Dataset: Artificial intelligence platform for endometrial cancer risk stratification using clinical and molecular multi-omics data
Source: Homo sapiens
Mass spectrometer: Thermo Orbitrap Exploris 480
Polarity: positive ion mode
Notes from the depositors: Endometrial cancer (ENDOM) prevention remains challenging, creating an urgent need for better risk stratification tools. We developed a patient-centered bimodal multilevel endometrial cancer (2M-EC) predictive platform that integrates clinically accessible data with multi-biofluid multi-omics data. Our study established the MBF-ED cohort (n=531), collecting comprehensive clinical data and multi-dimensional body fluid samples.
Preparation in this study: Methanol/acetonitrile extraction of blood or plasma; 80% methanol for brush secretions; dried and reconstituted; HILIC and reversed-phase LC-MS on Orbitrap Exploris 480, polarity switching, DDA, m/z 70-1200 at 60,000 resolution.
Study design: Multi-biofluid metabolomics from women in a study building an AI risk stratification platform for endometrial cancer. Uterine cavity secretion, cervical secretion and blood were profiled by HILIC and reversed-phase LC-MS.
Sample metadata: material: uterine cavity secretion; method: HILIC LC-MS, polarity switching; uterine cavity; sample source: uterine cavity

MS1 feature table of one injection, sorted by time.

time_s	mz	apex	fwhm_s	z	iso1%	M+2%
514	350.229	1.4e6	9	-	-	-
514	280.092	8.9e5	7	-	-	-
514	144.927	6.7e5	11	-	-	-
514	320.218	9.8e5	9	-	-	-
516	971.627	1.1e6	4	-	-	-
516	971.879	8.8e5	2	-	-	-
516	971.504	7.6e5	2	-	-	-
516	345.156	5.8e5	5	-	-	-
517	217.155	7.5e5	11	-	-	-
517	1011.303	6.1e5	5	-	-	-
520	988.503	6.6e5	3	-	-	-
520	834.758	6.1e5	3	-	-	-
522	705.031	1.2e6	3	3	139	-
524	892.292	9.3e5	6	1	36	-
525	851.264	2.0e6	5	1	30	16
526	203.150	6.5e6	7	1	10	-
526	196.118	5.3e6	9	1	8	-
526	375.224	1.1e6	5	-	-	-
526	1105.776	6.6e5	3	-	-	-
526	661.278	5.6e5	3	-	-	-
526	993.506	6.3e6	3	1	11	-
526	827.923	5.9e6	3	3	140	-
526	993.707	5.2e6	3	1	8	-
526	993.907	4.4e6	3	-	-	-
526	993.306	3.9e6	3	-	-	-
526	710.078	3.7e6	3	-	-	-
526	710.221	3.0e6	3	-	-	-
526	709.792	2.6e6	3	-	-	-
526	994.107	2.3e6	3	-	-	-
526	827.755	2.2e6	3	1	84	-
526	997.904	1.9e6	3	-	-	-
526	993.105	1.8e6	3	-	-	-
526	710.365	1.4e6	3	-	-	-
526	709.649	1.4e6	2	-	-	-
526	997.702	1.3e6	2	1	56	-
526	998.103	1.2e6	3	-	-	-
526	998.305	1.1e6	3	-	-	-
526	998.504	8.5e5	3	-	-	-
526	710.508	7.4e5	3	-	-	-
527	988.314	1.6e6	5	-	-	-
527	823.428	1.6e6	3	3	126	-
527	988.113	1.5e6	3	-	-	-
527	706.227	1.4e6	2	-	-	-
527	987.913	1.3e6	3	-	-	-
527	706.369	8.7e5	3	-	-	-
527	251.160	7.9e5	11	-	-	-
527	823.259	7.8e5	3	3	218	-
527	988.715	7.8e5	3	-	-	-
527	706.083	7.7e5	4	-	-	-
527	830.587	6.1e5	5	3	132	-
527	987.709	5.9e5	3	-	-	-
528	288.254	1.7e6	35	-	-	-
528	988.514	9.8e5	3	-	-	-
528	830.756	9.1e5	3	-	-	-
528	996.706	8.7e5	3	-	-	-
532	328.212	6.1e5	33	-	-	-
533	242.642	2.3e6	6	2	27	-
533	484.277	1.4e6	7	1	28	-
533	310.202	6.2e5	37	-	-	-
534	133.097	1.6e6	10	-	-	-
535	116.071	4.5e6	17	1	6	-
535	115.087	1.1e6	10	-	-	-
535	1013.317	7.9e5	5	1	40	-
535	70.065	1.3e6	30	-	-	-
538	177.087	2.0e6	82	-	-	-
538	857.469	6.1e5	3	-	-	-
538	366.140	5.6e5	11	-	-	-
539	315.080	7.5e5	48	-	-	-
539	1071.584	7.3e5	4	-	-	-
539	952.742	7.0e5	4	-	-	-
539	952.519	6.3e5	5	3	94	-
539	1071.835	5.6e5	4	-	-	-
539	162.113	7.2e6	3	-	-	-
539	132.077	3.3e6	3	-	-	-
539	204.123	1.9e6	3	-	-	-
539	258.111	1.1e6	3	-	-	-
541	304.300	1.2e6	3	1	25	-
542	760.404	6.6e5	5	3	164	-
544	351.178	6.5e5	17	1	27	-
546	83.061	1.6e6	14	-	-	-
546	176.116	1.0e6	18	-	-	-
546	197.101	6.4e5	11	-	-	-
547	158.092	2.3e6	16	1	8	-
547	112.087	5.8e5	56	-	-	-
547	130.098	1.5e6	36	-	-	-
547	157.108	5.8e5	13	-	-	-
548	84.081	6.7e6	2	-	-	-
552	189.135	5.3e6	12	1	9	-
552	90.091	1.7e6	11	-	-	-
552	191.077	1.1e6	11	-	-	-
552	85.084	6.3e5	11	-	-	-
552	325.161	5.5e5	7	-	-	-
553	779.519	3.3e6	5	-	-	-
553	857.571	2.7e6	5	-	-	-
553	952.522	2.6e6	5	-	-	-
553	779.336	1.9e6	5	-	-	-
553	1074.209	1.5e6	5	-	-	-
553	1074.334	1.4e6	6	-	-	-
553	1076.956	1.3e6	5	-	-	-
553	1071.212	1.3e6	6	2	182	-
